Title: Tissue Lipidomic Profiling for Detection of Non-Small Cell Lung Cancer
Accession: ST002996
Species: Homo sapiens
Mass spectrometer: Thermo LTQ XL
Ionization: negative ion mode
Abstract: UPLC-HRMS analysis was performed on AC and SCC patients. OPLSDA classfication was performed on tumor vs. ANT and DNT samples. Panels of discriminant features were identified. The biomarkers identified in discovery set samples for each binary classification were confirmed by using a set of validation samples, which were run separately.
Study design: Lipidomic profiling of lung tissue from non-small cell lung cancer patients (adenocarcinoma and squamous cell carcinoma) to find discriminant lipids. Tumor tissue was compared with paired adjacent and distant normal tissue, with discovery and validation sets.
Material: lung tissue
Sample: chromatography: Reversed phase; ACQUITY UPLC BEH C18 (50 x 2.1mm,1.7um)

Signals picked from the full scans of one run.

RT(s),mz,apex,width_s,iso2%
666,207.0036,3.0e4,134,-
667,708.6143,3.1e4,11,-
667,506.3344,2.8e4,9,-
668,124.9976,4.9e5,19,-
668,867.5942,6.6e4,19,-
668,960.0259,6.5e4,15,-
668,857.6073,3.3e4,28,-
669,614.5276,4.2e4,23,-
669,664.5872,3.9e4,18,-
669,704.5746,3.0e4,20,-
669,628.5332,2.9e4,11,-
669,731.5933,2.7e4,13,-
670,121.0027,4.0e5,19,-
670,148.9978,3.8e5,327,-
672,868.6063,4.1e5,24,17
672,959.5234,6.7e4,21,-
672,714.6026,5.5e4,22,-
673,817.6431,4.7e5,28,19
673,786.4661,7.2e4,22,-
673,846.5617,4.1e4,72,-
673,923.6475,2.7e4,51,-
674,215.9927,3.4e4,85,-
675,920.6427,9.8e4,44,-
675,943.5116,3.5e4,18,-
675,255.2322,3.1e4,9,-
675,615.5304,2.9e4,8,-
676,624.5563,7.9e4,21,-
676,785.9634,7.1e4,25,-
676,629.5465,4.3e4,13,-
677,641.5461,5.0e4,19,-
679,692.5438,7.0e4,19,-
680,231.9307,4.6e5,7,-
680,187.9406,3.1e5,5,-
680,680.5414,6.3e4,14,-
680,921.6458,5.7e4,44,-
680,112.9817,4.3e4,12,-
680,651.5002,4.0e4,58,-
680,885.6372,3.0e4,19,-
680,163.0386,3.0e4,79,-
680,219.0080,2.8e4,19,-
681,678.5273,9.2e4,19,-
681,693.5775,7.1e4,43,-
681,846.6234,5.7e4,25,-
681,667.5625,4.8e4,8,-
682,676.5877,1.6e5,36,-
682,869.6790,9.2e4,20,-
682,849.6690,7.5e4,21,-
682,666.5593,6.8e4,39,-
682,144.0440,6.5e4,247,-
682,910.6527,4.8e4,19,-
682,281.2479,3.0e4,20,-
683,776.6005,9.8e4,26,-
685,407.1679,3.1e4,32,-
685,144.9903,2.7e4,87,-
687,900.5936,3.6e4,40,-
687,158.9772,3.0e4,43,-
688,197.0091,3.0e4,37,-
689,922.5064,2.8e4,25,-
691,792.6118,4.2e5,27,-
691,874.6729,1.0e5,30,-
692,895.6629,4.9e4,20,-
692,911.6510,4.5e4,52,-
692,148.0502,3.8e4,107,-
692,944.0120,3.5e4,24,-
693,167.0347,2.7e4,11,-
695,894.6613,6.7e4,24,-
695,132.0551,3.1e4,113,-
696,873.6694,2.0e5,32,-
696,147.0185,3.3e4,140,-
696,204.9879,3.2e4,36,-
696,698.5123,2.7e4,44,-
698,708.6151,6.6e4,33,-
698,191.1065,6.2e4,177,-
698,125.8986,3.4e4,80,-
698,163.0387,3.2e4,61,-
698,306.0754,2.8e4,5,-
699,121.0279,2.8e5,175,-
699,889.5790,3.3e4,33,-
699,259.0217,3.1e4,89,-
699,221.0305,2.7e4,62,-
700,868.6442,6.6e4,26,-
700,650.5722,5.3e4,26,-
700,222.8966,3.0e4,13,-
700,923.0089,2.9e4,12,-
700,170.0447,2.7e4,39,-
701,705.5777,6.5e4,24,-
701,725.6034,4.9e4,29,-
701,325.2167,4.7e4,80,-
701,163.0247,4.5e4,55,-
701,152.0338,4.3e4,241,-
701,694.5805,3.9e4,24,-
701,699.5884,3.8e4,42,-
701,127.9973,3.5e4,130,-
701,220.1459,2.8e4,11,-
702,678.5581,5.7e4,24,-
702,709.6173,3.8e4,29,-
702,425.0800,3.8e4,201,-
704,818.6243,9.3e4,31,-
704,155.0083,8.6e4,189,-
704,869.6463,7.9e4,26,-
704,706.5256,5.1e4,25,-
704,690.6025,4.9e4,21,-
704,116.9193,4.2e4,30,-
704,762.9434,4.2e4,36,-
704,690.5386,3.7e4,13,-
704,298.0692,3.6e4,29,-
704,723.5873,3.2e4,18,-
704,473.2815,3.0e4,30,-
705,780.5888,5.0e5,33,14
705,123.9005,8.2e4,96,-
705,121.0391,6.1e4,145,-
705,109.0391,5.3e4,122,-
705,698.5856,4.0e4,39,-
705,309.1725,3.9e4,18,-
705,159.9742,3.8e4,40,-
705,653.3002,3.3e4,30,-
705,707.5956,2.9e4,9,-
705,325.1835,2.8e4,8,-
706,139.0055,2.6e5,31,-
706,195.0498,2.3e5,32,-
706,265.1473,1.6e5,29,-
706,679.5065,1.3e5,18,36
706,135.9695,8.6e4,45,-
706,221.1537,7.6e4,46,-
706,383.3159,6.8e4,26,-
706,107.0235,6.3e4,103,-
706,817.6116,4.1e4,19,-
706,231.0149,3.8e4,121,-
706,696.5700,3.7e4,15,-
706,924.6461,3.6e4,31,-
706,151.0386,3.3e4,14,-
706,764.5570,3.2e4,33,-
706,821.4105,3.1e4,15,-
706,183.9987,2.8e4,17,-
706,626.5271,2.8e4,17,-
707,165.0179,1.2e5,38,-
707,132.0287,1.0e5,33,-
707,204.9559,9.3e4,147,-
707,129.0177,8.4e4,98,-
707,152.0087,7.8e4,54,-
707,689.5352,7.0e4,27,-
707,147.0286,4.9e4,32,-
707,679.5609,4.8e4,29,-
707,306.0829,4.7e4,55,-
707,124.0058,4.4e4,26,-
707,763.4449,4.2e4,27,-
707,222.8967,3.5e4,40,-
707,573.4842,2.8e4,11,-
707,165.0392,2.7e4,25,-
708,294.1783,1.4e5,51,-
708,151.0134,8.9e4,108,-
708,146.0444,8.9e4,106,-
708,115.0021,8.1e4,33,-
708,176.9608,6.3e4,166,-
708,100.9320,5.5e4,30,-
708,311.2011,5.2e4,50,-
708,170.8319,4.5e4,37,-
708,168.0037,4.2e4,55,-
708,139.9974,4.1e4,40,-
708,870.6525,4.1e4,49,-
708,109.0027,3.9e4,110,-
708,144.0552,3.7e4,143,-
708,339.1994,3.2e4,25,-
708,153.0291,3.2e4,69,-
708,172.0503,3.1e4,45,-
708,108.0187,3.1e4,51,-
708,127.0020,3.1e4,17,-
708,193.0347,2.8e4,31,-
708,219.0080,2.8e4,12,-
708,152.9767,2.7e4,18,-
710,132.8663,2.8e5,62,-
710,248.9596,2.7e5,32,-
710,126.9035,2.4e5,29,-
710,134.8635,1.7e5,60,-
710,116.9269,9.9e4,31,-
710,119.0235,8.8e4,231,-
710,468.1349,8.1e4,64,-
710,136.8617,8.1e4,59,-
710,225.0118,8.0e4,57,-
710,122.0344,5.5e4,38,-
710,847.6551,4.8e4,36,-
710,167.0085,4.5e4,61,-
710,204.9991,4.3e4,114,-
710,183.0034,3.6e4,58,-
710,285.2064,3.2e4,35,-
711,136.9977,2.8e5,75,-
711,207.9989,1.2e5,248,-
711,920.6781,8.3e4,26,-
711,238.8908,7.3e4,120,-
711,308.0981,7.1e4,74,-
711,130.0395,5.5e4,152,-
711,230.0309,4.8e4,85,-
711,143.0346,3.0e4,11,-
711,120.0187,2.9e4,67,-
712,158.9741,3.0e5,40,-
712,115.9191,2.7e5,46,-
712,164.9928,1.5e5,58,-
712,288.0719,5.6e4,33,-
712,142.0395,5.2e4,186,-
712,194.0195,4.4e4,62,-
